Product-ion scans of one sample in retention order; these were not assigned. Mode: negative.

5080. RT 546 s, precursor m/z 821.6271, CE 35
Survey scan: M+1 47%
771.6358  999 / 168.0423  119 / 685.1802  62 / 300.8491  58 / 710.6850  55 / 578.5822  50 / 421.3197  48 / 434.1224  46

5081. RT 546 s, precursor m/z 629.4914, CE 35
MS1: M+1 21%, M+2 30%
101.0728  999 / 239.7277  991 / 233.2299  953 / 475.6855  929 / 264.1846  899 / 358.2953  888 / 334.2545  883 / 418.6913  860 / 184.1237  825

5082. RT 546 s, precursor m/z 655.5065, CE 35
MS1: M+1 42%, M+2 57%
469.8169  999 / 559.0081  834 / 234.8477  779 / 617.8989  759 / 173.0856  726 / 97.0298  670

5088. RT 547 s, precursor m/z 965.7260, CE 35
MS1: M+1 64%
255.2315  999 / 281.2472  939 / 901.7095  294 / 307.1902  171 / 253.2164  166 / 447.3460  122 / 289.1801  114 / 815.6392  110 / 325.2009  95 / 801.6239  88 / 562.5783  79 / 883.6944  77 / 777.6239  73 / 787.1884  70 / 906.6268  70 / 287.1085  67 / 376.6846  64 / 304.7334  60

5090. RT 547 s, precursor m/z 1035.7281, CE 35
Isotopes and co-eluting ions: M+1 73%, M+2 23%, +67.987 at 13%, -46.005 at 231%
112.9851  999 / 824.8305  467 / 541.6649  420 / 255.8204  391 / 268.0808  365 / 336.2154  364 / 203.9814  361 / 211.8461  358 / 181.9323  345 / 154.1433  332

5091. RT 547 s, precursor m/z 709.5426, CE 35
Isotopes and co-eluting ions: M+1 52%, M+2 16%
281.2480  999 / 112.9854  596 / 587.0627  549 / 226.8212  534 / 695.2786  508 / 655.7377  502 / 493.7958  493 / 647.2628  492 / 357.1441  479 / 94.9023  434

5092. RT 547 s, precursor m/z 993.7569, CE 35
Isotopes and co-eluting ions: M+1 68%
281.2472  999 / 112.9849  249 / 947.7216  147 / 797.6505  123 / 209.1170  99 / 155.1071  75 / 255.2318  53 / 291.1942  50 / 922.1196  49 / 789.3420  49 / 246.8182  48 / 401.2517  48 / 423.1740  45 / 309.2054  44

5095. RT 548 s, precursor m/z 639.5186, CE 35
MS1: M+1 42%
138.0515  999 / 566.0608  957 / 100.9875  899 / 139.0098  899 / 178.8116  891 / 278.2484  883 / 438.5081  875 / 309.8884  835 / 129.9299  829 / 339.3229  829 / 238.0402  819 / 370.3829  804 / 162.8294  798 / 143.8579  759 / 583.2656  753 / 96.0576  737 / 107.0124  730 / 98.0961  715

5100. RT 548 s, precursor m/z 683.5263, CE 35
505.3182  999 / 637.4147  468

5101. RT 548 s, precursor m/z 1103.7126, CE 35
1057.8719  999 / 112.9848  701 / 949.8403  495 / 1027.8596  459 / 772.6558  459 / 935.4881  442 / 465.3333  421 / 416.4363  357 / 298.9448  352 / 274.9236  339 / 191.1470  330 / 253.7722  328 / 150.1864  306 / 171.0186  302 / 148.9528  300 / 140.1333  277 / 122.1373  248

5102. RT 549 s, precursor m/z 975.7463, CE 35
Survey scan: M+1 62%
281.2469  999 / 911.7241  231 / 255.2315  184 / 765.1458  113 / 929.7309  108 / 524.6564  103 / 279.2317  98 / 916.8412  93 / 242.2018  90 / 305.9704  90 / 294.0027  86 / 221.9600  86 / 262.7509  86 / 209.1163  84 / 192.0018  84 / 205.8447  82 / 131.0564  75 / 113.8931  57

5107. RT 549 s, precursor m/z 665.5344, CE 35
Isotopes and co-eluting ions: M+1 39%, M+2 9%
228.1316  999 / 156.1879  854 / 270.7577  808 / 293.9335  795 / 340.1758  757 / 167.8160  744 / 183.9331  738 / 230.0102  735

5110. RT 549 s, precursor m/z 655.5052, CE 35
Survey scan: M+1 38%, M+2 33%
542.5153  999 / 177.8883  804 / 110.9914  778 / 191.0624  758 / 311.2769  751 / 242.2676  739 / 194.8851  719

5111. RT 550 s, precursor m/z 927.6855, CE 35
859.6228  999 / 112.9849  660 / 812.1480  310 / 219.7556  275 / 497.5270  256 / 241.1917  237

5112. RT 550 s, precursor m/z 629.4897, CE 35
603.9852  999 / 186.0707  908 / 309.7289  861 / 546.9577  820 / 123.8919  797

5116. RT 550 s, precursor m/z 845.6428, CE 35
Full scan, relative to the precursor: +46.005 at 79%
785.6500  999 / 845.6512  547 / 704.5443  329 / 376.9021  302 / 329.8024  287 / 775.0920  281 / 449.2503  261 / 458.2110  255 / 385.4272  239 / 207.9864  237 / 256.1860  237 / 113.8783  208 / 135.0520  182 / 104.1315  152

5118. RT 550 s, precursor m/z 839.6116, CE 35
793.6440  999 / 125.0964  286 / 528.3964  207 / 529.3990  193 / 281.2469  190 / 284.2662  186 / 283.2625  175 / 187.0964  149 / 282.2499  149 / 527.3884  130 / 126.0998  108 / 526.3815  98 / 243.1220  63 / 703.5586  63 / 188.1003  61 / 792.6409  53 / 285.2691  51 / 262.1362  49

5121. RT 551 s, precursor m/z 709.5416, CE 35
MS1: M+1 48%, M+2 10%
281.2490  999 / 168.9258  480 / 626.4683  472 / 89.9382  456 / 272.2949  428 / 198.1369  420 / 387.9053  406 / 84.0502  387 / 112.9857  382 / 183.1305  372 / 131.1754  354

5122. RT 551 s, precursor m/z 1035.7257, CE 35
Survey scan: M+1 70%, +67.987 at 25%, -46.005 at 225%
990.7437  999 / 112.9849  805 / 815.2885  295 / 797.0103  291 / 779.5611  269 / 392.0056  254 / 401.3314  250 / 233.1954  235 / 282.8215  228 / 269.1276  223 / 293.7056  222 / 507.3270  216 / 369.3476  215 / 114.1120  142

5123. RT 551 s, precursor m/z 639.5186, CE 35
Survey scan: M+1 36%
593.5706  999 / 215.8156  987 / 429.7184  948 / 569.1503  921 / 605.8774  879 / 223.7446  865 / 101.0574  857 / 139.1184  778 / 169.0084  770

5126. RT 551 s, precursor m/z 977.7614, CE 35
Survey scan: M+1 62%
281.2474  999 / 758.0468  212 / 311.3176  173 / 450.0891  167 / 282.2510  161 / 209.1343  153 / 255.7963  148

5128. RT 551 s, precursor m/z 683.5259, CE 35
505.3187  999 / 637.4152  385

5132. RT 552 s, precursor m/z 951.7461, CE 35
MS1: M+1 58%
255.2316  999 / 281.2476  825 / 659.4207  368 / 370.8502  330 / 129.9348  223 / 126.1645  222 / 129.0156  210 / 99.8789  158

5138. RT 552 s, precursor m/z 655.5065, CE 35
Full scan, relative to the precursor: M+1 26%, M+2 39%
537.0793  999 / 347.0969  990 / 588.9019  887 / 391.7238  877 / 95.9602  809

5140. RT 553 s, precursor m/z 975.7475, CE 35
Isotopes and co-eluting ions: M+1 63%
281.2468  999 / 911.7269  174 / 797.5565  114 / 255.2313  103 / 694.1564  100 / 211.8124  91 / 808.6937  86 / 174.9546  83 / 773.2684  83 / 203.0670  79 / 139.0557  76 / 121.0300  69 / 120.1582  64 / 124.0785  61 / 99.0255  58

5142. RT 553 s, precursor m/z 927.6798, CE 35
112.9848  999 / 799.6674  550 / 745.8925  258 / 520.4412  240 / 281.2469  223 / 187.0961  216 / 249.1044  213 / 167.8871  199 / 140.1742  197 / 133.9265  160 / 106.8897  147 / 94.0298  135 / 101.9823  135 / 102.8971  124 / 101.0756  118

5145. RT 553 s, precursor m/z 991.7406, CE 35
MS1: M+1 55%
281.2470  999 / 927.7318  136 / 282.2498  100 / 307.1884  90 / 827.6274  67 / 387.1074  61 / 841.6588  59 / 341.2027  56 / 112.9849  55 / 310.7021  54 / 310.3800  52 / 290.9412  52 / 283.2608  49 / 248.9165  49

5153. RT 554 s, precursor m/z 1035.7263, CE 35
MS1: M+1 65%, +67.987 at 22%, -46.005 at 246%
990.7430  999 / 112.9849  544 / 749.4369  236 / 836.0090  235 / 511.0745  224 / 482.0413  223 / 366.3892  208 / 324.7068  201 / 344.0520  201 / 490.4068  195 / 126.8286  162 / 139.0142  152 / 105.0566  122

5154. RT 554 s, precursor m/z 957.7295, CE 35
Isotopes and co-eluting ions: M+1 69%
911.6472  999 / 255.2313  757 / 779.5475  456 / 350.3343  320 / 281.2465  314 / 794.5676  294 / 208.9683  281 / 491.9382  273 / 203.2545  236 / 175.0996  234 / 179.8867  222 / 141.8845  220 / 184.8091  219 / 131.8680  199 / 147.1403  196 / 106.8970  156

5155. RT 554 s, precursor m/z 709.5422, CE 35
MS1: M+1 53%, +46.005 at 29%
360.0952  999 / 308.7112  922 / 606.5773  849 / 501.6620  821 / 390.9172  789 / 141.1264  747

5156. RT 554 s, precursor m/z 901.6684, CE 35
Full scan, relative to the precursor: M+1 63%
112.9851  999 / 773.6453  789 / 448.4068  665 / 744.4673  623 / 832.7136  620 / 493.4339  615 / 192.0729  579 / 416.6639  574 / 232.9007  543 / 419.7224  525 / 264.0457  486 / 155.1105  429 / 120.9060  378 / 100.8505  321

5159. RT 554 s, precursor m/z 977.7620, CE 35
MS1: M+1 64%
281.2470  999 / 770.6179  244 / 697.3880  228 / 553.0309  219 / 837.6324  212 / 316.2329  212 / 417.1765  207 / 162.7950  203 / 239.2757  194 / 152.0647  192 / 148.8553  170 / 132.0575  169 / 112.0390  158

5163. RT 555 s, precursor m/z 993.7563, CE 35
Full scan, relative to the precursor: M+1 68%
281.2470  999 / 112.9850  200 / 282.2501  187 / 155.1072  106 / 209.1175  92 / 707.2218  76 / 750.0544  66 / 820.3988  66 / 258.1539  51 / 331.7519  49 / 322.3009  49

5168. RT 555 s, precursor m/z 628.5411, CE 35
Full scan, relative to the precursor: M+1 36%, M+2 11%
185.1686  999 / 282.3542  935 / 343.2222  932 / 174.9681  876 / 536.7402  870 / 185.0971  850 / 314.0018  807 / 105.0809  771

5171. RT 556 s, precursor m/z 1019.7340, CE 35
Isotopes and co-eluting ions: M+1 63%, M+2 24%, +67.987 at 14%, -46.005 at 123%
112.9849  999 / 196.9212  109 / 897.2030  106 / 803.5078  104 / 824.7176  95 / 129.0163  74 / 115.8959  54

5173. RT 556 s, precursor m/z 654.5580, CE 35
189.1061  999 / 463.1749  983 / 177.0735  945 / 430.4457  938

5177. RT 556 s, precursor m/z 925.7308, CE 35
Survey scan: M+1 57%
820.5839  999 / 625.1440  532 / 282.2520  481 / 440.4657  480 / 302.3499  478 / 155.8355  451 / 163.1390  391 / 150.1003  353 / 130.0801  329 / 105.9388  297 / 105.0167  285 / 114.0041  257 / 101.8709  247

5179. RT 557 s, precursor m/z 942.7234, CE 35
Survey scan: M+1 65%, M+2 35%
894.2584  999 / 441.8014  938 / 256.1742  875 / 291.2395  862 / 326.2465  828 / 699.8989  820 / 564.5605  805 / 401.4230  793 / 160.9380  699 / 148.0888  674 / 133.8941  552 / 97.9945  448

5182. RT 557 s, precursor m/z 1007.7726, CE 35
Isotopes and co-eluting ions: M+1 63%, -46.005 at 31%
281.2474  999 / 112.9849  243 / 517.6501  220 / 381.7578  209 / 998.1448  187 / 193.0423  160 / 237.8316  159 / 255.2309  159 / 298.9561  157 / 483.5346  154 / 122.8753  128 / 163.0069  126 / 99.8518  105

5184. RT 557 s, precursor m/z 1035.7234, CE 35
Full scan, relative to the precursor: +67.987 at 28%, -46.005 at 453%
112.9850  999 / 102.9560  620 / 377.9194  557 / 667.4729  515 / 467.5294  460 / 816.3527  439 / 649.1242  425 / 574.8477  422 / 196.8676  419 / 229.0332  410

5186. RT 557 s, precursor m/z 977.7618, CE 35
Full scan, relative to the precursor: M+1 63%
281.2470  999 / 626.6547  259 / 956.9421  246 / 621.0337  233 / 616.4566  225 / 957.0815  221 / 472.0509  217 / 281.1618  214 / 249.8784  211 / 157.8311  190 / 127.9267  159 / 125.8530  148 / 105.8959  136

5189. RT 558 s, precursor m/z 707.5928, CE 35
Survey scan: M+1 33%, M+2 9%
112.9858  999 / 213.9906  176 / 210.1428  154 / 135.0521  150 / 85.0757  147 / 648.8683  146 / 312.1638  140

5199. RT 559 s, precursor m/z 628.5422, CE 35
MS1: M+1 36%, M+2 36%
628.5410  999 / 425.7511  962 / 440.8437  917 / 243.8495  851 / 242.2771  845 / 551.3104  829 / 142.1430  825 / 468.2325  783 / 251.2925  759 / 307.3151  746 / 83.0272  741

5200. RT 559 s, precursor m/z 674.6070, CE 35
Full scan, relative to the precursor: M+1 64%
86.9812  999 / 281.0069  985 / 481.4193  917 / 150.0789  891

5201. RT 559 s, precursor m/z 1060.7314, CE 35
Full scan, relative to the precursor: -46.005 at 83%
112.9849  999 / 291.2036  629 / 797.1266  626 / 773.6253  619 / 483.1233  580 / 191.7904  556 / 256.8447  524 / 274.8062  517 / 140.9667  466 / 164.9717  462 / 123.8368  427 / 134.8511  410 / 134.8895  370

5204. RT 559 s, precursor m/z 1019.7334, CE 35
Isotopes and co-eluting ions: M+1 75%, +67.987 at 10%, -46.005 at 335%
112.9849  999 / 281.2485  374 / 480.5180  322 / 314.9755  316 / 678.5123  315 / 493.3653  315 / 207.0314  260 / 120.9433  196

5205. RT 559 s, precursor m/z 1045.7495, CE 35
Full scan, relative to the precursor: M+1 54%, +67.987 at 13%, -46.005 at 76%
112.9850  999 / 908.1667  402 / 957.4806  380 / 615.8182  350 / 384.2798  347 / 488.2558  327 / 267.2188  323 / 152.8358  311 / 204.2413  295 / 132.8996  261 / 128.9002  247

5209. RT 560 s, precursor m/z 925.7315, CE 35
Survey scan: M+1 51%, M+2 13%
820.5842  999 / 246.0624  838 / 458.9078  814 / 672.4202  759 / 655.6645  747 / 182.9456  690 / 210.1115  690 / 236.1415  630 / 219.7593  601 / 150.9062  540 / 133.9147  520 / 99.8864  398

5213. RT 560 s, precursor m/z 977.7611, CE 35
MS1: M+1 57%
281.2472  999 / 174.9554  210 / 300.1264  159 / 324.9851  155 / 964.5685  149 / 214.7848  145 / 205.8696  142 / 175.1005  134 / 195.2389  124 / 197.8546  123 / 170.1192  119 / 108.9437  95 / 120.1345  87

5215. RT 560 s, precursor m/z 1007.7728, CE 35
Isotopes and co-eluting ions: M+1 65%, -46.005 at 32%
281.2469  999 / 966.4046  185 / 943.7820  185 / 712.7360  171 / 441.7696  167 / 617.7585  155 / 255.2311  155 / 433.7063  155 / 557.9010  154 / 761.7375  153 / 388.9399  140 / 198.1351  137 / 534.4040  133 / 387.4666  131 / 118.9178  103 / 122.0540  96 / 127.8931  94 / 102.0793  75

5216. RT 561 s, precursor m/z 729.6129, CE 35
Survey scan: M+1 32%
237.1305  999 / 651.9443  884 / 644.5970  879 / 310.2439  876 / 86.9140  853 / 174.9553  847 / 180.0822  780 / 109.0197  764 / 194.8567  758 / 138.1462  729 / 87.1054  723 / 366.7661  722 / 321.7578  709 / 179.0811  706

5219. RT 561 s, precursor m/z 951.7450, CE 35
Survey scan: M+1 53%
255.2316  999 / 281.2469  779 / 379.7925  228 / 379.4185  223 / 195.8197  178 / 285.1870  173 / 380.7885  167 / 167.1727  153 / 107.9558  94

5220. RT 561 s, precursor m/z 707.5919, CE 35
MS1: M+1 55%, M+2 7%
112.9855  999 / 240.9935  871 / 314.0823  816 / 102.0248  801

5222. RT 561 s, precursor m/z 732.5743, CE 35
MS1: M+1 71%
627.5186  999 / 687.5756  700 / 112.9849  467 / 687.4348  430 / 463.2867  156 / 555.3365  136 / 464.2859  119 / 316.3303  102 / 540.9965  101 / 201.9311  90 / 111.9693  73 / 104.0044  54

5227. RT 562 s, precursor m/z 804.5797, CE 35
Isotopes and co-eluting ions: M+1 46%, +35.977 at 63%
100.9329  999 / 158.9745  998 / 115.9198  445 / 637.0427  363 / 354.9891  361 / 626.5054  340 / 223.7647  294 / 175.2149  278 / 213.0718  272 / 149.0935  229 / 105.1070  164

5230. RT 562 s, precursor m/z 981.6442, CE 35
112.9850  999 / 255.2316  865 / 935.6703  765 / 281.2467  576 / 785.6506  541 / 546.5538  279 / 813.0413  278 / 180.9727  261 / 677.2586  259 / 343.1005  258 / 696.8874  257 / 318.9919  257 / 244.2344  232 / 280.2346  224 / 169.0374  199 / 137.0972  196 / 160.8298  181 / 110.9013  149

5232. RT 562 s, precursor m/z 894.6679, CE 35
618.0582  999 / 843.8320  914 / 495.5731  898 / 265.2294  848 / 360.0857  813 / 170.7970  772 / 263.8609  770 / 170.8123  739 / 185.9203  733 / 193.0889  702 / 137.1331  655 / 126.9149  524

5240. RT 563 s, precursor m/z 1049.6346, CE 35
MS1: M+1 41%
112.9849  999 / 489.4004  663 / 366.9500  572 / 281.2074  539 / 229.2609  529 / 155.9898  484

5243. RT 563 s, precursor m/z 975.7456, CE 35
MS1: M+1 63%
281.2470  999 / 174.9549  488 / 146.9603  287 / 929.7313  158 / 924.3452  115 / 282.2506  103 / 667.9032  102 / 791.3567  100 / 402.1832  99 / 446.9544  96 / 174.9220  93 / 194.0318  89 / 122.9884  75 / 133.0566  74

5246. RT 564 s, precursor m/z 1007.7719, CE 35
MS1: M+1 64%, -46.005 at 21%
281.2466  999 / 949.7150  322 / 556.4264  306 / 163.0164  230 / 141.9185  216 / 112.9850  209 / 106.9308  151

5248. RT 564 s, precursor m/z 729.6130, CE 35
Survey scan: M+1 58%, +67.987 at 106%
706.2047  999 / 144.9694  919 / 669.9115  837 / 275.8823  834 / 128.0325  801

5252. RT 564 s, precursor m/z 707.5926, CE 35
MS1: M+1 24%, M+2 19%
173.4090  999 / 173.3996  205 / 136.1372  111 / 136.9490  92 / 83.2672  90 / 131.5182  86 / 200.6416  85 / 313.6384  85 / 258.0144  83 / 90.3707  82

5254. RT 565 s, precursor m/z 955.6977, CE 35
909.6457  999 / 777.5439  435 / 819.5821  257 / 255.2316  149 / 281.2463  93 / 666.2657  80 / 157.1142  78 / 378.3622  71 / 149.8418  67 / 147.1365  56 / 118.9166  50

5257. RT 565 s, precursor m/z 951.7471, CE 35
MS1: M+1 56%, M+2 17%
908.6435  999 / 776.5469  250 / 398.8056  50 / 485.4757  47 / 250.1500  46 / 295.1372  44 / 198.2389  44 / 310.2397  42

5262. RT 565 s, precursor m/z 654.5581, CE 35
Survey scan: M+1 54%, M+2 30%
173.4060  999 / 145.8808  69 / 108.6874  66 / 112.8353  65 / 142.2422  65 / 82.7183  65 / 291.4357  63 / 403.9609  61 / 186.9117  59 / 355.6221  56

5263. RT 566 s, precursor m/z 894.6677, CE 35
695.6599  999 / 833.3318  997 / 855.4973  948 / 248.0225  802 / 282.8267  782 / 180.8295  718 / 183.1305  686 / 120.9838  562 / 102.9580  471 / 98.0632  422

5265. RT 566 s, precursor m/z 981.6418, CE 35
281.2467  999 / 255.2315  783 / 307.2404  369 / 591.0428  361 / 112.9851  326 / 205.2535  316 / 197.8771  309 / 193.9733  289 / 225.1802  288 / 177.0410  273 / 161.9049  257 / 128.9651  225 / 104.0740  182 / 97.9329  150

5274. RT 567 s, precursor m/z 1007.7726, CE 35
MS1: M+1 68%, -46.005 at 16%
281.2470  999 / 943.7838  242 / 435.2209  182 / 620.5046  180 / 834.5738  168 / 175.0970  155 / 343.2318  155 / 235.1923  135 / 170.2069  132 / 151.1833  126 / 111.0708  126 / 111.8770  100 / 114.9651  100 / 127.8978  93 / 109.8559  87 / 100.9977  87

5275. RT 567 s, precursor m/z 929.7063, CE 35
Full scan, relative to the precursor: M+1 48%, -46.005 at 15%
909.9127  999 / 734.1370  831 / 602.8384  806 / 537.8223  795 / 479.3427  753 / 775.2776  717 / 486.6615  654 / 340.3436  631 / 153.9174  618 / 106.1089  438 / 97.9492  367

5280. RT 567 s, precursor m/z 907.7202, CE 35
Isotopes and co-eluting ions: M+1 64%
298.8556  999 / 785.6205  989 / 723.4958  983 / 769.5399  970 / 316.3154  967 / 362.0090  936 / 323.8283  891 / 156.0825  887 / 151.9588  843 / 177.8420  815 / 122.1540  698 / 121.0047  601 / 107.9210  544

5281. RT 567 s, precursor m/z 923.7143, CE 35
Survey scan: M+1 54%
255.2315  999 / 877.6998  472 / 267.3313  413 / 600.7549  412 / 256.0912  408 / 218.2311  380 / 262.1781  360

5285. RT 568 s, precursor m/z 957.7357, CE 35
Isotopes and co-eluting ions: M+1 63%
911.6483  999 / 821.5845  346 / 777.5425  312 / 767.2759  265 / 567.6362  258 / 375.1813  253 / 513.4927  252 / 734.7737  232 / 452.1877  232 / 208.9375  230 / 189.8259  225 / 461.4830  221 / 320.1614  210 / 100.0319  135 / 114.8725  131

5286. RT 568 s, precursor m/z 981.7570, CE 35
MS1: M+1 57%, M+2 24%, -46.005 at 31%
255.2314  999 / 281.2476  844 / 935.6666  827 / 485.1994  441 / 257.1500  402 / 461.2500  348 / 730.5604  345 / 788.7556  334 / 686.3492  330 / 904.2413  329 / 123.9419  240

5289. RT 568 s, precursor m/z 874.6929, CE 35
828.6918  999 / 112.9848  844 / 814.6831  775 / 298.1695  667 / 210.8323  562 / 256.1375  555 / 363.7231  535 / 229.8468  527 / 224.2160  504 / 173.1211  475 / 118.9879  419 / 102.1257  367 / 113.0056  343 / 114.1312  343

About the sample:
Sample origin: Homo sapiens
Acquired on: Obitrap ID-X Tribrid
Method: HILIC, negative ESI, metabolomics
Decomposition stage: Fresh
Time: 2-10 days (fresh, pre-placement)
Material: tibial bone
Clinical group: deceased body donor
Title: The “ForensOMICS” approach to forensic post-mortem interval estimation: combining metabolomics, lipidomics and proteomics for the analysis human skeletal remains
